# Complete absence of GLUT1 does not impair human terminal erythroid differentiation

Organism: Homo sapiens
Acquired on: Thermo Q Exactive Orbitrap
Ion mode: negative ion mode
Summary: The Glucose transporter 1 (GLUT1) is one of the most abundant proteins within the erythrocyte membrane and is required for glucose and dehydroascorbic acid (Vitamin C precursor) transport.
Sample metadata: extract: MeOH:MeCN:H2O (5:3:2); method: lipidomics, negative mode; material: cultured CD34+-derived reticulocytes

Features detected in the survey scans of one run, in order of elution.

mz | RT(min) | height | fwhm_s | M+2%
232.178 | 2.69 | 2.1e4 | 6 | -
355.285 | 2.70 | 2.0e5 | 6 | -
491.320 | 2.70 | 1.1e5 | 3 | -
564.367 | 2.70 | 7.9e4 | 3 | -
494.359 | 2.70 | 6.7e4 | 3 | -
161.913 | 2.70 | 5.1e4 | 20 | -
935.551 | 2.70 | 4.9e4 | 8 | -
173.881 | 2.70 | 4.5e4 | 18 | -
884.529 | 2.70 | 4.4e4 | 10 | -
952.610 | 2.70 | 3.8e4 | 6 | -
166.993 | 2.70 | 3.8e4 | 99 | -
910.600 | 2.70 | 3.7e4 | 16 | -
163.839 | 2.70 | 2.8e4 | 6 | -
562.351 | 2.71 | 2.0e5 | 3 | -
856.498 | 2.71 | 1.4e5 | 4 | -
775.561 | 2.71 | 9.3e4 | 4 | -
493.354 | 2.71 | 8.3e4 | 3 | -
773.545 | 2.71 | 7.6e4 | 3 | -
804.540 | 2.71 | 5.0e4 | 5 | -
578.382 | 2.71 | 4.0e4 | 2 | -
961.622 | 2.71 | 2.9e4 | 7 | -
622.409 | 2.73 | 1.5e5 | 4 | -
750.493 | 2.73 | 1.4e5 | 4 | -
620.393 | 2.73 | 9.3e4 | 3 | -
277.126 | 2.73 | 7.5e4 | 3 | -
532.341 | 2.73 | 2.8e4 | 2 | -
229.108 | 2.73 | 2.7e4 | 12 | -
505.336 | 2.73 | 1.6e5 | 2 | -
495.369 | 2.73 | 1.4e5 | 3 | -
592.397 | 2.73 | 1.2e5 | 5 | -
605.406 | 2.73 | 1.1e5 | 2 | -
299.026 | 2.73 | 9.2e4 | 5 | -
709.432 | 2.73 | 8.8e4 | 3 | -
415.307 | 2.73 | 8.2e4 | 3 | -
978.628 | 2.73 | 5.6e4 | 7 | -
301.145 | 2.73 | 3.3e4 | 27 | -
923.506 | 2.73 | 2.5e4 | 3 | -
950.598 | 2.74 | 8.3e4 | 9 | -
205.636 | 2.74 | 7.6e4 | 2 | -
431.316 | 2.74 | 7.4e4 | 2 | -
886.545 | 2.74 | 6.9e4 | 10 | -
435.348 | 2.74 | 6.7e4 | 2 | -
366.227 | 2.74 | 4.6e4 | 2 | -
656.394 | 2.74 | 4.2e4 | 2 | -
417.338 | 2.74 | 4.0e4 | 4 | -
270.216 | 2.74 | 2.1e4 | 5 | -
165.066 | 2.74 | 2.0e4 | 3 | -
477.358 | 2.75 | 2.1e5 | 3 | -
890.576 | 2.75 | 1.7e5 | 13 | -
932.587 | 2.75 | 8.2e4 | 13 | -
145.049 | 2.75 | 4.2e4 | 2 | -
624.425 | 2.75 | 3.7e4 | 2 | -
902.576 | 2.75 | 2.3e4 | 5 | -
145.086 | 2.75 | 1.9e4 | 6 | -
169.122 | 2.75 | 1.8e4 | 3 | -
774.444 | 2.76 | 2.0e5 | 2 | -
479.320 | 2.76 | 2.0e5 | 2 | 22
880.592 | 2.76 | 1.7e5 | 3 | -
282.245 | 2.76 | 6.2e4 | 3 | -
702.471 | 2.76 | 2.5e4 | 6 | -
141.091 | 2.76 | 2.0e4 | 7 | -
198.113 | 2.76 | 1.9e4 | 5 | -
590.383 | 2.76 | 1.9e5 | 3 | -
637.411 | 2.76 | 1.8e5 | 3 | -
416.313 | 2.76 | 1.7e5 | 3 | -
653.249 | 2.76 | 1.1e5 | 4 | -
888.560 | 2.76 | 9.9e4 | 19 | -
830.556 | 2.76 | 9.4e4 | 7 | -
572.242 | 2.76 | 9.2e4 | 5 | -
764.509 | 2.76 | 8.1e4 | 2 | -
893.541 | 2.76 | 7.4e4 | 4 | -
770.398 | 2.76 | 7.0e4 | 2 | -
749.234 | 2.76 | 6.6e4 | 5 | -
820.568 | 2.76 | 6.4e4 | 3 | -
433.332 | 2.76 | 5.8e4 | 2 | -
648.425 | 2.76 | 5.3e4 | 3 | -
849.517 | 2.76 | 5.3e4 | 3 | -
789.513 | 2.76 | 3.4e4 | 6 | -
455.266 | 2.76 | 3.3e4 | 2 | -
625.228 | 2.76 | 3.2e4 | 5 | -
367.322 | 2.76 | 2.5e4 | 10 | -
197.129 | 2.76 | 2.0e4 | 7 | -
202.029 | 2.76 | 1.9e4 | 4 | -
934.603 | 2.78 | 1.6e5 | 10 | -
353.317 | 2.78 | 1.1e5 | 3 | -
897.580 | 2.78 | 6.1e4 | 3 | -
976.612 | 2.78 | 5.8e4 | 3 | -
930.571 | 2.78 | 4.9e4 | 18 | -
206.162 | 2.78 | 3.8e4 | 2 | -
453.395 | 2.78 | 3.4e4 | 4 | -
465.358 | 2.78 | 3.4e4 | 4 | -
912.511 | 2.78 | 3.0e4 | 2 | -
148.076 | 2.78 | 2.8e4 | 11 | -
899.586 | 2.78 | 2.6e4 | 4 | -
549.415 | 2.78 | 2.5e4 | 2 | -
876.560 | 2.78 | 2.5e4 | 4 | -
152.071 | 2.78 | 2.0e4 | 9 | -
295.228 | 2.78 | 1.8e4 | 4 | -
744.140 | 2.78 | 1.8e4 | 3 | -
818.555 | 2.78 | 1.6e5 | 5 | -
243.124 | 2.78 | 1.5e5 | 3 | -
399.097 | 2.78 | 1.3e5 | 2 | -
427.354 | 2.78 | 1.2e5 | 2 | -
467.287 | 2.78 | 8.1e4 | 14 | -
828.503 | 2.78 | 5.4e4 | 16 | -
784.478 | 2.78 | 5.3e4 | 6 | -
413.307 | 2.78 | 5.2e4 | 2 | -
960.618 | 2.78 | 5.0e4 | 10 | -
430.329 | 2.78 | 5.0e4 | 2 | -
818.519 | 2.78 | 2.4e4 | 6 | -
652.247 | 2.79 | 1.9e5 | 4 | -
571.241 | 2.79 | 1.9e5 | 4 | -
834.550 | 2.79 | 7.3e4 | 11 | -
673.284 | 2.79 | 4.7e4 | 5 | -
654.246 | 2.79 | 4.0e4 | 3 | -
423.384 | 2.80 | 1.2e5 | 3 | -
558.365 | 2.80 | 1.2e5 | 2 | -
351.252 | 2.80 | 6.7e4 | 4 | -
788.507 | 2.80 | 5.2e4 | 17 | -
451.343 | 2.80 | 4.3e4 | 2 | -
355.322 | 2.80 | 4.0e4 | 4 | -
720.310 | 2.80 | 3.7e4 | 3 | -
678.436 | 2.80 | 3.6e4 | 3 | -
693.483 | 2.80 | 3.5e4 | 2 | -
423.348 | 2.80 | 3.0e4 | 2 | -
958.603 | 2.80 | 2.5e4 | 13 | -
490.754 | 2.80 | 2.3e4 | 7 | -
228.124 | 2.80 | 2.2e4 | 4 | -
255.124 | 2.80 | 2.1e4 | 4 | -
165.066 | 2.80 | 2.0e4 | 2 | -
286.166 | 2.80 | 1.8e4 | 4 | -
610.409 | 2.80 | 1.9e5 | 2 | 13
596.221 | 2.80 | 1.7e5 | 2 | -
461.116 | 2.80 | 8.6e4 | 3 | -
704.452 | 2.80 | 8.0e4 | 2 | -
802.488 | 2.80 | 7.2e4 | 15 | -
617.258 | 2.80 | 6.9e4 | 2 | -
618.414 | 2.80 | 4.7e4 | 3 | -
810.493 | 2.80 | 3.8e4 | 12 | -
792.539 | 2.80 | 3.6e4 | 2 | -
728.487 | 2.80 | 2.6e4 | 3 | -
774.493 | 2.80 | 2.2e4 | 6 | -
415.322 | 2.82 | 1.7e5 | 3 | -
860.566 | 2.82 | 7.7e4 | 9 | -
386.328 | 2.82 | 5.2e4 | 2 | -
341.306 | 2.82 | 4.8e4 | 3 | -
471.242 | 2.82 | 3.2e4 | 2 | -
489.249 | 2.82 | 2.6e4 | 19 | -
279.188 | 2.82 | 1.9e4 | 8 | -
408.268 | 2.82 | 1.8e4 | 4 | -
493.336 | 2.82 | 1.7e5 | 3 | -
666.436 | 2.82 | 1.1e5 | 4 | -
475.343 | 2.82 | 9.4e4 | 3 | -
830.519 | 2.82 | 7.8e4 | 15 | -
636.425 | 2.82 | 5.1e4 | 4 | -
1480.847 | 2.82 | 4.5e4 | 2 | -
419.353 | 2.82 | 4.4e4 | 3 | -
716.488 | 2.82 | 4.3e4 | 5 | -
851.538 | 2.82 | 4.0e4 | 5 | -
973.521 | 2.82 | 3.2e4 | 3 | -
919.557 | 2.82 | 3.0e4 | 5 | -
498.258 | 2.82 | 2.7e4 | 2 | -
857.503 | 2.82 | 2.7e4 | 2 | -
845.537 | 2.82 | 2.3e4 | 6 | -
486.257 | 2.82 | 2.3e4 | 3 | -
180.923 | 2.82 | 2.1e4 | 8 | -
747.391 | 2.83 | 1.6e5 | 2 | -
559.346 | 2.83 | 1.1e5 | 2 | -
843.523 | 2.83 | 9.7e4 | 5 | -
921.627 | 2.83 | 6.3e4 | 6 | -
840.503 | 2.83 | 6.3e4 | 6 | -
787.497 | 2.83 | 5.4e4 | 16 | -
490.252 | 2.83 | 5.0e4 | 10 | -
917.541 | 2.83 | 4.8e4 | 13 | -
529.390 | 2.83 | 3.8e4 | 2 | -
802.524 | 2.83 | 3.4e4 | 7 | -
159.065 | 2.83 | 3.1e4 | 3 | -
298.046 | 2.83 | 2.6e4 | 2 | -
594.123 | 2.83 | 1.8e4 | 5 | -
461.349 | 2.84 | 1.2e5 | 2 | -
873.515 | 2.84 | 1.0e5 | 3 | -
515.374 | 2.84 | 9.3e4 | 2 | -
832.534 | 2.84 | 7.5e4 | 16 | -
427.234 | 2.84 | 7.2e4 | 2 | -
431.353 | 2.84 | 5.1e4 | 3 | -
963.585 | 2.84 | 4.7e4 | 3 | -
672.150 | 2.84 | 4.6e4 | 2 | -
949.522 | 2.84 | 4.3e4 | 5 | -
314.078 | 2.84 | 4.0e4 | 3 | -
542.370 | 2.84 | 4.0e4 | 2 | -
315.075 | 2.84 | 3.5e4 | 2 | -
875.529 | 2.84 | 3.4e4 | 7 | -
731.489 | 2.84 | 3.2e4 | 3 | -
474.257 | 2.84 | 3.1e4 | 5 | -
810.528 | 2.84 | 2.3e4 | 2 | -
299.044 | 2.84 | 2.3e4 | 3 | -
508.356 | 2.85 | 1.2e5 | 2 | -
507.351 | 2.85 | 9.5e4 | 3 | -
1026.581 | 2.85 | 7.5e4 | 3 | -
775.562 | 2.85 | 7.3e4 | 3 | -
441.196 | 2.85 | 7.3e4 | 3 | -
746.499 | 2.85 | 7.2e4 | 5 | -
925.521 | 2.85 | 6.8e4 | 4 | -
462.257 | 2.85 | 5.4e4 | 4 | -
501.217 | 2.85 | 5.3e4 | 2 | -
868.535 | 2.85 | 4.3e4 | 14 | -
858.552 | 2.85 | 3.3e4 | 16 | -
775.531 | 2.85 | 2.8e4 | 4 | -
879.612 | 2.85 | 2.5e4 | 2 | -
445.333 | 2.86 | 1.6e5 | 2 | -
786.493 | 2.86 | 1.2e5 | 13 | -
650.441 | 2.86 | 9.8e4 | 4 | -
627.464 | 2.86 | 7.0e4 | 3 | -
962.634 | 2.86 | 4.3e4 | 10 | -
527.395 | 2.86 | 3.4e4 | 3 | -
730.468 | 2.86 | 3.4e4 | 4 | -
461.251 | 2.86 | 3.3e4 | 2 | -
804.541 | 2.86 | 2.5e4 | 3 | -
856.535 | 2.86 | 2.1e4 | 4 | -
294.135 | 2.86 | 2.0e4 | 3 | -
295.264 | 2.86 | 2.1e5 | 3 | -
407.265 | 2.86 | 7.4e4 | 23 | -
168.002 | 2.86 | 3.2e4 | 10 | -
773.518 | 2.86 | 2.6e4 | 3 | -
245.103 | 2.86 | 2.5e4 | 6 | -
519.391 | 2.86 | 2.5e4 | 3 | -
341.270 | 2.86 | 1.8e4 | 2 | -
395.244 | 2.87 | 1.0e5 | 4 | -
746.462 | 2.87 | 4.7e4 | 4 | -
639.303 | 2.87 | 4.3e4 | 2 | -
849.521 | 2.87 | 3.0e4 | 5 | -
219.977 | 2.87 | 2.6e4 | 10 | -
313.239 | 2.87 | 2.0e4 | 2 | -
1015.617 | 2.88 | 1.1e5 | 2 | -
144.865 | 2.88 | 9.8e4 | 5 | -
577.230 | 2.88 | 8.3e4 | 2 | -
459.348 | 2.88 | 7.5e4 | 2 | -
313.042 | 2.88 | 6.9e4 | 2 | -
534.356 | 2.88 | 5.9e4 | 5 | -
165.836 | 2.88 | 5.0e4 | 3 | -
593.373 | 2.88 | 2.8e4 | 2 | -
236.992 | 2.88 | 2.4e4 | 10 | -
595.531 | 2.88 | 2.3e4 | 3 | -
143.990 | 2.88 | 2.3e4 | 9 | -
190.859 | 2.89 | 1.5e5 | 7 | -
470.261 | 2.89 | 1.3e5 | 5 | -
1019.521 | 2.89 | 1.1e5 | 2 | 38
192.856 | 2.89 | 1.0e5 | 5 | -
156.980 | 2.89 | 9.8e4 | 49 | -
895.515 | 2.89 | 9.4e4 | 2 | -
943.569 | 2.89 | 7.5e4 | 2 | 59
218.876 | 2.89 | 6.8e4 | 7 | -
473.283 | 2.89 | 6.1e4 | 4 | -
219.875 | 2.89 | 5.8e4 | 19 | -
297.153 | 2.89 | 3.3e4 | 7 | -
236.105 | 2.89 | 3.2e4 | 11 | -
271.119 | 2.89 | 3.2e4 | 7 | -
195.138 | 2.89 | 3.0e4 | 30 | -
719.422 | 2.89 | 2.8e4 | 2 | -
208.950 | 2.89 | 2.5e4 | 21 | -
814.524 | 2.90 | 1.8e5 | 7 | -
216.880 | 2.90 | 1.4e5 | 7 | -
393.278 | 2.90 | 8.1e4 | 2 | -
637.324 | 2.90 | 7.8e4 | 2 | -
163.839 | 2.90 | 5.6e4 | 5 | -
495.369 | 2.90 | 5.5e4 | 3 | -
403.306 | 2.90 | 5.2e4 | 2 | -
551.468 | 2.90 | 4.3e4 | 3 | -
170.832 | 2.90 | 4.0e4 | 7 | -
299.027 | 2.90 | 4.0e4 | 7 | -
226.145 | 2.90 | 3.5e4 | 21 | -
415.216 | 2.90 | 3.3e4 | 3 | -
423.348 | 2.90 | 3.1e4 | 4 | -
1287.781 | 2.90 | 2.9e4 | 5 | -
220.873 | 2.90 | 2.6e4 | 6 | -
453.395 | 2.90 | 2.4e4 | 2 | -
615.360 | 2.90 | 2.3e4 | 5 | -
173.081 | 2.90 | 1.8e5 | 3 | -
459.226 | 2.90 | 1.5e5 | 3 | -
460.224 | 2.90 | 1.3e5 | 3 | -
341.223 | 2.90 | 1.3e5 | 3 | -
900.598 | 2.90 | 1.3e5 | 15 | -
351.251 | 2.90 | 1.2e5 | 3 | -
757.657 | 2.90 | 1.0e5 | 3 | -
454.390 | 2.90 | 1.0e5 | 3 | -
425.276 | 2.90 | 1.0e5 | 3 | -
447.270 | 2.90 | 9.6e4 | 3 | -
200.132 | 2.90 | 9.1e4 | 3 | -
389.279 | 2.90 | 9.0e4 | 3 | -
788.544 | 2.90 | 7.1e4 | 7 | -
463.346 | 2.90 | 6.2e4 | 4 | -
896.566 | 2.90 | 4.2e4 | 4 | -
800.509 | 2.90 | 3.9e4 | 8 | -
315.181 | 2.90 | 3.2e4 | 6 | -
257.103 | 2.90 | 3.1e4 | 4 | -
744.483 | 2.90 | 3.1e4 | 5 | -
258.900 | 2.90 | 2.9e4 | 17 | -
221.081 | 2.90 | 2.9e4 | 15 | -
227.128 | 2.90 | 2.9e4 | 43 | -
299.150 | 2.90 | 2.7e4 | 6 | -
391.286 | 2.90 | 2.6e4 | 16 | -
437.208 | 2.90 | 2.6e4 | 17 | -
872.566 | 2.92 | 1.9e5 | 7 | -
282.766 | 2.92 | 1.7e5 | 3 | -
1107.572 | 2.92 | 1.6e5 | 3 | 19
463.379 | 2.92 | 1.3e5 | 3 | -
545.469 | 2.92 | 1.1e5 | 3 | -
877.548 | 2.92 | 9.9e4 | 4 | -
850.525 | 2.92 | 9.7e4 | 9 | -
898.582 | 2.92 | 9.2e4 | 9 | -
870.551 | 2.92 | 8.5e4 | 16 | -
899.530 | 2.92 | 7.5e4 | 7 | -
768.483 | 2.92 | 4.3e4 | 11 | -
141.066 | 2.92 | 4.2e4 | 27 | -
942.608 | 2.92 | 3.9e4 | 13 | -
926.613 | 2.92 | 3.7e4 | 11 | -
451.343 | 2.92 | 3.2e4 | 4 | -
142.019 | 2.92 | 2.6e4 | 28 | -
493.353 | 2.92 | 2.4e4 | 5 | -
816.539 | 2.93 | 1.6e5 | 8 | -
812.509 | 2.93 | 1.3e5 | 12 | -
529.390 | 2.93 | 1.1e5 | 3 | -
573.416 | 2.93 | 1.0e5 | 2 | -
949.522 | 2.93 | 7.9e4 | 4 | -
417.338 | 2.93 | 6.6e4 | 2 | -
842.556 | 2.93 | 6.3e4 | 11 | -
802.524 | 2.93 | 5.4e4 | 4 | -
474.257 | 2.93 | 4.5e4 | 3 | -
848.508 | 2.93 | 3.9e4 | 7 | -
171.113 | 2.93 | 2.2e4 | 10 | -
860.566 | 2.94 | 1.4e5 | 6 | -
818.555 | 2.94 | 1.4e5 | 9 | -
927.532 | 2.94 | 1.2e5 | 4 | -
901.665 | 2.94 | 9.4e4 | 4 | -
463.265 | 2.94 | 5.8e4 | 5 | -
840.540 | 2.94 | 5.3e4 | 10 | -
199.097 | 2.94 | 4.9e4 | 7 | -
946.638 | 2.94 | 4.1e4 | 11 | -
431.353 | 2.94 | 2.9e4 | 3 | -
489.250 | 2.94 | 2.8e4 | 4 | -
211.170 | 2.94 | 2.4e4 | 11 | -
875.146 | 2.94 | 2.3e4 | 8 | -
219.977 | 2.94 | 2.3e4 | 2 | -
462.257 | 2.94 | 1.2e5 | 2 | -
479.374 | 2.94 | 6.0e4 | 4 | -
786.530 | 2.94 | 5.7e4 | 5 | -
851.528 | 2.94 | 4.8e4 | 8 | -
714.473 | 2.94 | 4.1e4 | 6 | -
975.537 | 2.94 | 3.5e4 | 5 | -
844.531 | 2.95 | 7.7e4 | 6 | -
383.353 | 2.95 | 6.6e4 | 5 | -
1149.691 | 2.95 | 4.8e4 | 2 | -
879.570 | 2.96 | 1.4e5 | 7 | 37
914.577 | 2.96 | 9.8e4 | 10 | -
749.546 | 2.96 | 7.6e4 | 3 | -
958.601 | 2.96 | 7.5e4 | 5 | -
944.624 | 2.96 | 6.0e4 | 12 | -
721.514 | 2.96 | 5.4e4 | 2 | -
770.535 | 2.96 | 5.0e4 | 7 | -
495.442 | 2.96 | 5.0e4 | 4 | -
784.478 | 2.96 | 3.1e4 | 2 | -
634.236 | 2.97 | 1.6e5 | 3 | -
664.456 | 2.97 | 1.2e5 | 3 | -
786.493 | 2.97 | 9.5e4 | 3 | -
631.261 | 2.97 | 8.7e4 | 3 | -
949.597 | 2.97 | 4.4e4 | 2 | -
481.302 | 2.97 | 2.5e4 | 6 | -
190.098 | 2.97 | 2.3e4 | 6 | -
283.192 | 2.97 | 2.3e4 | 6 | -
1015.626 | 2.98 | 1.6e5 | 3 | -
967.571 | 2.98 | 1.3e5 | 3 | -
951.537 | 2.98 | 9.0e4 | 3 | -
774.529 | 2.98 | 6.5e4 | 5 | -
166.039 | 2.98 | 4.8e4 | 3 | -
314.078 | 2.98 | 4.7e4 | 4 | -
164.082 | 2.98 | 2.6e4 | 7 | -
155.081 | 2.98 | 2.5e4 | 3 | -
313.166 | 2.98 | 2.0e4 | 5 | -
800.545 | 2.99 | 2.0e5 | 6 | -
465.431 | 2.99 | 1.3e5 | 5 | -
775.562 | 2.99 | 1.1e5 | 4 | -
782.292 | 2.99 | 8.8e4 | 4 | -
459.348 | 2.99 | 8.6e4 | 2 | -
335.296 | 2.99 | 8.0e4 | 2 | -
812.545 | 2.99 | 6.7e4 | 6 | -
555.406 | 2.99 | 6.4e4 | 4 | -
906.499 | 2.99 | 4.7e4 | 4 | -
820.568 | 2.99 | 4.4e4 | 7 | -
827.566 | 2.99 | 3.5e4 | 8 | -
776.495 | 2.99 | 3.2e4 | 3 | -
151.050 | 2.99 | 2.8e4 | 5 | -
299.186 | 2.99 | 2.2e4 | 7 | -
854.555 | 3.00 | 1.7e5 | 6 | -
702.288 | 3.00 | 3.7e4 | 3 | -
808.521 | 3.00 | 3.4e4 | 5 | -
213.113 | 3.00 | 2.9e4 | 16 | -
236.105 | 3.00 | 2.6e4 | 5 | -
169.122 | 3.00 | 2.2e4 | 4 | -
852.541 | 3.01 | 1.3e5 | 9 | -
992.681 | 3.01 | 1.2e5 | 4 | -
